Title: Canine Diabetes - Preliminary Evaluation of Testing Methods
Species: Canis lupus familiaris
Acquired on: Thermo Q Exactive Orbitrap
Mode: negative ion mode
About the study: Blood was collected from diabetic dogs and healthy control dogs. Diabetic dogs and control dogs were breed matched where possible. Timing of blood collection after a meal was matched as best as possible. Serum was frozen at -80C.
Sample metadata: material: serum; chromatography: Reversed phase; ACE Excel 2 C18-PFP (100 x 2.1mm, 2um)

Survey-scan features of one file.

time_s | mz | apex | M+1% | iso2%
40 | 238.9317 | 9.7e6 | 3 | 32
40 | 306.9191 | 8.7e6 | 5 | 33
40 | 364.8777 | 3.4e6 | - | -
40 | 432.8655 | 2.2e6 | - | -
40 | 366.8747 | 2.1e6 | - | -
40 | 500.8533 | 1.5e6 | - | -
40 | 434.8626 | 1.5e6 | - | -
40 | 490.8242 | 1.4e6 | - | -
40 | 492.8215 | 1.2e6 | - | -
40 | 502.8502 | 1.0e6 | - | -
40 | 560.8087 | 9.4e5 | - | -
40 | 558.8116 | 9.0e5 | - | -
40 | 618.7672 | 7.9e5 | - | -
40 | 296.8902 | 7.0e6 | 4 | 66
40 | 170.9443 | 4.9e6 | 2 | 33
40 | 356.8460 | 2.8e6 | - | -
40 | 354.8490 | 2.6e6 | - | -
40 | 422.8369 | 1.5e6 | - | -
40 | 424.8338 | 1.4e6 | - | -
40 | 482.7924 | 1.4e6 | - | -
40 | 480.7954 | 1.0e6 | - | -
40 | 540.7510 | 1.0e6 | - | -
40 | 550.7800 | 9.1e5 | - | -
40 | 608.7381 | 9.1e5 | - | -
40 | 300.8843 | 7.4e5 | - | -
40 | 548.7829 | 6.9e5 | - | -
40 | 102.9566 | 2.7e7 | 1 | 38
40 | 288.8585 | 8.4e6 | 3 | 32
40 | 286.8615 | 8.2e6 | - | -
40 | 228.9028 | 7.3e6 | 3 | 61
40 | 414.8048 | 1.6e6 | - | -
40 | 472.7635 | 1.5e6 | - | -
40 | 412.8078 | 1.2e6 | - | -
40 | 530.7220 | 1.0e6 | - | -
40 | 598.7099 | 9.7e5 | - | -
40 | 474.7605 | 9.7e5 | - | -
40 | 532.7191 | 9.5e5 | - | -
40 | 470.7666 | 8.8e5 | - | -
40 | 358.8429 | 8.0e5 | - | -
40 | 232.8967 | 7.9e5 | - | -
40 | 416.8018 | 7.6e5 | - | -
40 | 346.8171 | 3.4e6 | - | -
40 | 344.8200 | 2.7e6 | - | -
40 | 178.9778 | 1.9e6 | - | -
40 | 348.8141 | 1.8e6 | - | -
40 | 520.6933 | 1.1e6 | 17 | 102
40 | 588.6803 | 1.0e6 | 15 | 90
41 | 462.7350 | 2.0e6 | - | -
41 | 404.7758 | 1.7e6 | - | -
41 | 464.7317 | 1.4e6 | - | -
41 | 580.6491 | 1.3e6 | 12 | 63
41 | 578.6521 | 1.2e6 | - | -
41 | 406.7729 | 1.1e6 | - | -
41 | 402.7788 | 1.1e6 | - | -
41 | 338.7853 | 3.0e6 | - | -
41 | 222.8681 | 2.6e6 | - | -
41 | 450.7090 | 1.0e6 | - | -
41 | 278.8296 | 1.5e7 | - | -
41 | 560.5910 | 1.7e6 | - | -
41 | 510.6645 | 1.4e6 | 16 | 101
41 | 572.6167 | 1.2e6 | - | -
41 | 340.7824 | 1.0e6 | - | -
41 | 392.7500 | 1.0e6 | - | -
41 | 268.8009 | 1.9e7 | - | -
41 | 270.7980 | 1.2e7 | - | -
41 | 266.8038 | 1.1e7 | - | -
41 | 208.8454 | 7.2e6 | - | -
41 | 336.7884 | 4.7e6 | - | -
41 | 272.7951 | 3.8e6 | - | -
41 | 452.7059 | 2.2e6 | - | -
41 | 454.7030 | 2.2e6 | - | -
41 | 394.7468 | 1.8e6 | - | -
41 | 282.8237 | 1.5e6 | - | -
41 | 214.8365 | 1.0e6 | - | -
41 | 514.6581 | 7.8e5 | - | -
41 | 92.9277 | 5.7e7 | - | -
41 | 94.9247 | 3.7e7 | - | -
41 | 276.8326 | 1.2e7 | 1 | -
41 | 96.9218 | 6.4e6 | - | -
41 | 212.8395 | 4.3e6 | - | -
41 | 334.7914 | 3.0e6 | - | -
41 | 284.7749 | 1.9e6 | - | -
41 | 396.7439 | 1.5e6 | - | -
41 | 286.7721 | 1.4e6 | - | -
41 | 568.6231 | 1.3e6 | 16 | -
41 | 456.7001 | 1.1e6 | - | -
42 | 280.8267 | 7.4e6 | - | -
42 | 570.6200 | 1.7e6 | 11 | -
42 | 460.7380 | 8.9e5 | - | -
42 | 282.7778 | 1.2e6 | - | -
42 | 352.7624 | 6.9e5 | - | -
42 | 218.8740 | 8.5e6 | - | -
42 | 220.8711 | 8.1e6 | 2 | -
42 | 160.9154 | 5.7e6 | - | -
42 | 294.8036 | 1.5e6 | - | -
42 | 292.8066 | 1.2e6 | - | -
42 | 296.8007 | 8.4e5 | - | -
42 | 172.0228 | 7.6e5 | - | -
42 | 162.9125 | 3.6e6 | - | -
42 | 222.0496 | 1.8e6 | - | -
42 | 179.0561 | 5.6e7 | 7 | -
42 | 225.0615 | 2.9e7 | 8 | -
42 | 154.0622 | 2.9e7 | 7 | -
42 | 89.0240 | 1.0e7 | - | -
42 | 161.0455 | 8.9e6 | - | -
42 | 119.0350 | 5.9e6 | - | -
42 | 113.0243 | 5.8e6 | 6 | -
42 | 143.0350 | 5.1e6 | - | -
42 | 101.0242 | 5.0e6 | 5 | -
42 | 71.0132 | 2.3e6 | - | -
42 | 131.0351 | 2.0e6 | - | -
42 | 213.0493 | 1.5e6 | - | -
42 | 87.0083 | 1.2e6 | - | -
42 | 149.0455 | 1.2e6 | - | -
42 | 207.0509 | 8.1e5 | - | -
43 | 118.0510 | 2.2e7 | 5 | -
43 | 298.1141 | 4.1e6 | - | -
43 | 104.0351 | 1.8e6 | - | -
43 | 168.0778 | 1.3e6 | - | -
43 | 796.4201 | 8.2e5 | - | -
43 | 284.0985 | 8.2e5 | - | -
43 | 794.4227 | 7.9e5 | - | -
43 | 148.0617 | 7.8e5 | - | -
43 | 176.0098 | 7.0e5 | - | -
43 | 384.7181 | 2.9e6 | - | -
43 | 444.6737 | 2.1e6 | - | -
43 | 442.6766 | 1.9e6 | - | -
43 | 502.6324 | 1.8e6 | - | -
43 | 500.6354 | 1.7e6 | - | -
43 | 562.5880 | 1.5e6 | - | -
43 | 504.6294 | 1.3e6 | - | -
43 | 212.0208 | 1.2e6 | - | -
43 | 446.6707 | 1.2e6 | - | -
43 | 558.5940 | 1.2e6 | - | -
43 | 382.7210 | 1.0e6 | - | -
43 | 136.8776 | 9.0e5 | - | -
43 | 564.5839 | 9.0e5 | - | -
43 | 440.6793 | 8.0e5 | - | -
43 | 132.8679 | 7.8e5 | - | -
43 | 134.8655 | 7.3e5 | - | -
43 | 210.8424 | 9.3e6 | - | -
43 | 154.8808 | 5.6e6 | - | -
43 | 326.7594 | 4.4e6 | - | -
43 | 328.7565 | 3.7e6 | - | -
43 | 88.9876 | 3.0e6 | - | -
43 | 80.9162 | 3.0e6 | - | -
43 | 78.9183 | 2.8e6 | - | -
43 | 386.7152 | 2.4e6 | - | -
43 | 324.7623 | 2.4e6 | - | -
43 | 330.7535 | 1.5e6 | - | -
43 | 138.8753 | 1.2e6 | - | -
43 | 388.7121 | 1.2e6 | - | -
43 | 494.8112 | 8.7e5 | - | -
43 | 146.9468 | 7.3e5 | - | -
43 | 152.8837 | 1.8e7 | - | -
43 | 150.8866 | 1.6e7 | - | -
43 | 124.0074 | 1.5e7 | 2 | 5
43 | 213.0176 | 1.1e7 | 8 | -
43 | 203.0207 | 7.9e6 | 6 | 32
43 | 318.9372 | 2.6e6 | - | -
43 | 131.0462 | 1.4e6 | - | -
43 | 436.8522 | 1.3e6 | - | -
43 | 378.8933 | 1.2e6 | - | -
43 | 496.8074 | 9.1e5 | - | -
43 | 299.8801 | 8.3e5 | - | -
43 | 434.8546 | 8.3e5 | - | -
43 | 357.8386 | 8.3e5 | - | -
43 | 322.9320 | 8.1e5 | - | -
43 | 226.8161 | 8.0e5 | - | -
43 | 166.8602 | 7.9e5 | - | -
43 | 438.8491 | 7.4e5 | - | -
43 | 156.8778 | 7.0e5 | - | -
43 | 231.0267 | 6.9e5 | - | -
43 | 181.9660 | 5.8e6 | - | -
43 | 262.9757 | 3.4e6 | 3 | 16
43 | 325.1252 | 3.0e6 | 12 | -
43 | 320.9342 | 2.3e6 | - | -
43 | 183.9630 | 2.1e6 | - | -
43 | 209.0814 | 1.3e6 | - | -
43 | 110.8990 | 1.3e6 | - | -
43 | 173.1045 | 1.3e6 | - | -
43 | 239.9247 | 1.2e6 | - | -
43 | 127.0514 | 1.2e6 | - | -
43 | 241.9213 | 1.0e6 | - | -
43 | 376.8962 | 8.6e5 | - | -
43 | 297.8835 | 8.5e5 | - | -
43 | 168.8575 | 8.3e5 | - | -
44 | 108.9019 | 1.8e6 | - | -
44 | 271.0080 | 9.0e5 | - | -
44 | 173.0094 | 8.1e5 | - | -
44 | 177.0405 | 5.4e6 | - | -
44 | 175.0248 | 2.8e6 | - | -
44 | 281.0042 | 1.4e6 | - | -
44 | 215.0328 | 8.3e8 | 7 | 32
44 | 145.0619 | 6.1e7 | 6 | 1
44 | 218.0326 | 1.9e7 | 21 | 1
44 | 225.0990 | 1.3e7 | 9 | -
44 | 181.0385 | 3.5e6 | 4 | 37
44 | 178.0485 | 2.4e6 | - | -
44 | 283.0577 | 2.4e6 | 11 | 24
44 | 199.0195 | 1.2e6 | - | -
44 | 193.0352 | 3.9e6 | 6 | -
44 | 368.1084 | 3.6e6 | - | -
44 | 215.3625 | 1.2e6 | - | -
44 | 214.6992 | 8.1e5 | - | -
44 | 223.0455 | 2.1e7 | 8 | 2
44 | 80.9744 | 1.9e7 | 1 | 42
44 | 195.0509 | 6.0e6 | 7 | -
44 | 221.0298 | 2.8e6 | 4 | -
45 | 159.0298 | 3.2e6 | - | -
45 | 197.0223 | 2.9e6 | - | -
45 | 103.0034 | 1.0e6 | - | -
45 | 367.1050 | 2.5e7 | - | -
45 | 366.1087 | 6.8e6 | - | -
45 | 165.0404 | 5.7e6 | - | -
45 | 191.0198 | 1.9e6 | - | -
45 | 411.0951 | 1.2e6 | 20 | -
45 | 176.0330 | 8.2e5 | - | -
45 | 258.9820 | 1.3e7 | 7 | 104
45 | 129.0194 | 2.2e6 | - | -
45 | 369.1091 | 8.2e5 | - | -
45 | 124.9914 | 2.0e7 | 2 | 4
45 | 80.9162 | 3.9e6 | - | -
45 | 241.0293 | 1.6e6 | 16 | 43
45 | 353.0897 | 1.4e6 | 18 | -
45 | 209.0304 | 8.6e5 | - | -
45 | 78.9183 | 3.8e6 | - | -
45 | 292.0719 | 1.4e6 | - | -
45 | 242.0512 | 7.4e5 | - | -
45 | 277.0368 | 1.2e7 | 8 | -
45 | 276.0405 | 3.1e6 | - | -
45 | 295.0475 | 3.1e6 | 10 | -
45 | 294.0515 | 9.3e5 | - | -
46 | 163.0248 | 5.3e6 | 6 | -
46 | 132.9951 | 3.0e6 | - | -
46 | 269.0511 | 1.4e6 | - | -
46 | 131.9986 | 7.8e5 | - | -
46 | 322.0824 | 5.0e6 | - | -
46 | 138.9707 | 7.7e5 | - | -
46 | 323.0788 | 2.0e7 | 12 | 3
46 | 146.0459 | 5.5e6 | 6 | -
46 | 239.1148 | 3.0e6 | 13 | -
46 | 75.0081 | 1.3e6 | - | -
46 | 232.0146 | 9.9e5 | - | -
46 | 188.0249 | 7.0e5 | - | -
46 | 279.0526 | 1.9e7 | 9 | 3
46 | 278.0562 | 4.7e6 | - | -
46 | 233.0108 | 3.7e6 | 8 | -
46 | 189.0212 | 2.5e6 | 8 | -
46 | 257.0542 | 9.5e5 | 19 | -
46 | 235.0627 | 8.1e5 | - | -
47 | 164.0387 | 1.2e7 | - | -
47 | 200.0154 | 2.1e6 | 6 | 38
47 | 315.0929 | 1.3e6 | 15 | -
47 | 174.0883 | 3.8e7 | 7 | 1
47 | 210.0651 | 8.9e6 | 7 | 33
47 | 131.0826 | 5.0e6 | 6 | -
47 | 117.0193 | 1.5e6 | 6 | -
47 | 290.0057 | 7.2e5 | - | -
47 | 232.0468 | 4.4e6 | 7 | 32
47 | 126.9051 | 2.2e6 | - | -
47 | 75.0082 | 1.6e6 | - | -
47 | 179.0198 | 8.9e5 | 9 | -
47 | 135.0299 | 1.0e8 | 4 | 1
47 | 192.9885 | 2.9e6 | 5 | 33
47 | 162.8391 | 1.7e6 | - | -
47 | 199.9691 | 1.1e6 | - | -
47 | 307.1148 | 8.0e5 | - | -
47 | 197.8079 | 5.0e6 | 2 | 50
47 | 195.8109 | 4.2e6 | - | -
47 | 160.8420 | 1.8e6 | - | -
47 | 271.0670 | 1.2e6 | 10 | -
48 | 146.9467 | 1.9e6 | - | -
48 | 225.0253 | 8.9e5 | 12 | -
48 | 110.9699 | 1.8e6 | - | -
48 | 158.0336 | 9.3e5 | - | -
48 | 157.0366 | 6.9e7 | 4 | 1
48 | 193.0132 | 1.1e7 | 5 | 33
48 | 152.0484 | 7.5e6 | 6 | 34
48 | 247.0317 | 1.1e6 | 5 | -
48 | 178.9834 | 7.9e5 | 7 | -
48 | 97.0040 | 6.8e5 | - | -
49 | 114.0308 | 1.2e6 | 3 | -
49 | 206.0668 | 1.2e6 | 9 | -
49 | 152.0023 | 2.5e6 | 4 | 5
49 | 162.0771 | 2.1e6 | 8 | -
49 | 207.0146 | 1.7e6 | 7 | -
49 | 174.0458 | 1.0e6 | - | -
49 | 282.0828 | 9.1e5 | 11 | -
50 | 207.0509 | 3.8e6 | 8 | -
50 | 199.0378 | 5.0e7 | 7 | 32
50 | 297.0462 | 7.6e5 | 14 | -
50 | 191.0561 | 7.0e5 | 8 | -
50 | 209.0665 | 2.6e7 | 8 | -
50 | 132.0303 | 3.0e6 | 5 | -
50 | 180.0336 | 6.2e6 | 5 | 5
50 | 200.9652 | 4.4e6 | 5 | -
50 | 110.9756 | 1.8e6 | - | -
51 | 180.0594 | 8.4e5 | - | -
51 | 149.0455 | 6.7e6 | 5 | 1
51 | 105.0191 | 4.2e6 | 4 | 1
51 | 187.0472 | 7.4e6 | 5 | 1
51 | 223.0238 | 2.4e6 | 5 | -
52 | 277.0422 | 2.0e6 | 8 | -
52 | 220.9394 | 1.9e6 | 6 | 5
52 | 269.0541 | 1.0e6 | 9 | 30
52 | 118.9986 | 1.1e6 | - | -
54 | 130.0622 | 2.3e6 | 5 | -
54 | 274.1044 | 1.2e6 | 12 | 2
54 | 88.0401 | 7.7e5 | 5 | -
55 | 188.1040 | 1.0e6 | 8 | -
55 | 103.0034 | 9.9e5 | 3 | -
55 | 223.0238 | 9.6e5 | 5 | 34
55 | 157.0366 | 5.0e6 | 5 | -
55 | 277.0424 | 1.0e6 | - | -
57 | 340.0882 | 2.9e6 | 12 | 2
57 | 196.0745 | 2.3e6 | 7 | 32
57 | 206.1032 | 6.5e6 | 9 | 1
57 | 250.0930 | 4.1e6 | 10 | 2
57 | 146.0823 | 2.6e6 | 6 | -
57 | 119.0350 | 1.0e7 | 4 | 1
57 | 166.0179 | 4.3e6 | 4 | 5
58 | 173.0931 | 6.9e6 | 8 | 1
58 | 194.0491 | 1.1e6 | 8 | 4
59 | 196.0284 | 7.4e5 | 6 | 5
60 | 201.1356 | 7.7e5 | 9 | -
62 | 85.0039 | 1.0e6 | - | -
62 | 144.0302 | 8.3e5 | 8 | -
63 | 133.0143 | 5.2e6 | 5 | 1
64 | 146.0459 | 1.2e6 | 5 | -
65 | 124.9914 | 7.1e6 | 2 | 4
66 | 173.0567 | 1.2e6 | 7 | -
66 | 174.9560 | 1.3e6 | 5 | -
66 | 162.8391 | 9.1e5 | 3 | -
67 | 220.9394 | 3.2e6 | 6 | 4
67 | 116.0717 | 1.3e6 | - | -
67 | 160.8420 | 9.4e5 | - | -
68 | 112.9856 | 1.8e7 | 2 | 1
68 | 119.0350 | 1.0e7 | 5 | 1
69 | 169.0618 | 9.3e5 | 9 | -
70 | 116.0352 | 2.3e6 | 5 | -
70 | 235.0391 | 7.0e5 | 8 | -
71 | 88.9353 | 8.3e5 | - | -
72 | 201.0016 | 1.7e6 | - | -
72 | 157.0117 | 2.4e6 | - | -
73 | 146.0822 | 2.7e6 | - | -
73 | 263.0082 | 1.3e6 | - | -
73 | 146.9830 | 9.0e5 | - | -
73 | 201.0379 | 7.1e6 | - | -
73 | 89.0239 | 5.7e8 | 3 | 1
73 | 133.0142 | 2.2e7 | 4 | 1
73 | 187.0418 | 1.2e7 | 7 | 1
73 | 186.0455 | 3.3e6 | - | -
73 | 177.0403 | 2.0e6 | 7 | -
73 | 149.0091 | 1.4e6 | 3 | -
73 | 179.0560 | 1.3e6 | - | -
73 | 87.0085 | 5.4e6 | 3 | -
73 | 131.0461 | 1.2e6 | 4 | -
73 | 135.0299 | 7.6e5 | - | -
73 | 90.9920 | 6.8e5 | - | -
73 | 278.1242 | 1.4e6 | 12 | -
74 | 119.0349 | 2.0e6 | 5 | -
74 | 154.0622 | 7.4e5 | - | -
76 | 187.0723 | 6.6e6 | 8 | 1
77 | 254.9815 | 4.9e6 | 7 | 4
83 | 133.0507 | 7.0e5 | - | -
83 | 148.0438 | 5.9e6 | 5 | 4
84 | 216.0310 | 8.4e5 | 6 | 5
85 | 243.0620 | 4.8e6 | 10 | 2
85 | 174.0407 | 7.1e5 | 7 | -
85 | 333.0575 | 1.3e6 | 14 | 2
91 | 147.0299 | 3.4e6 | 6 | 1
93 | 272.0888 | 1.7e7 | 11 | 2
93 | 318.0941 | 1.5e7 | 13 | 2
93 | 362.0841 | 8.5e6 | 14 | 3
93 | 308.0655 | 4.4e6 | 11 | 30
93 | 370.0554 | 1.7e6 | 12 | 5
93 | 386.0816 | 9.3e5 | 14 | 4
93 | 346.0890 | 8.3e5 | 14 | -
93 | 174.9560 | 1.7e6 | - | -
93 | 591.1902 | 1.2e6 | 25 | 9
93 | 391.0626 | 7.6e5 | 19 | -
95 | 133.0507 | 7.8e5 | 6 | -
97 | 173.9865 | 1.7e6 | 6 | 4
97 | 129.0194 | 2.7e6 | 6 | 1
100 | 116.0353 | 8.2e5 | 5 | -
103 | 160.0615 | 9.1e5 | 6 | -
106 | 83.0246 | 2.5e6 | 4 | -
107 | 196.0226 | 7.6e5 | - | -
107 | 128.0353 | 2.6e7 | 5 | -
107 | 167.0210 | 1.4e7 | 6 | 1
107 | 257.0163 | 2.4e6 | 8 | 2
107 | 264.9881 | 1.1e6 | 6 | 5
107 | 335.0492 | 7.7e5 | 12 | -
109 | 208.9373 | 7.8e5 | 3 | 5
109 | 96.9598 | 7.4e6 | 0 | 5
112 | 130.0509 | 1.3e6 | 5 | 1
113 | 191.0197 | 4.8e6 | 7 | 2
119 | 135.0313 | 7.0e6 | 6 | -
119 | 153.0669 | 1.3e6 | 8 | -
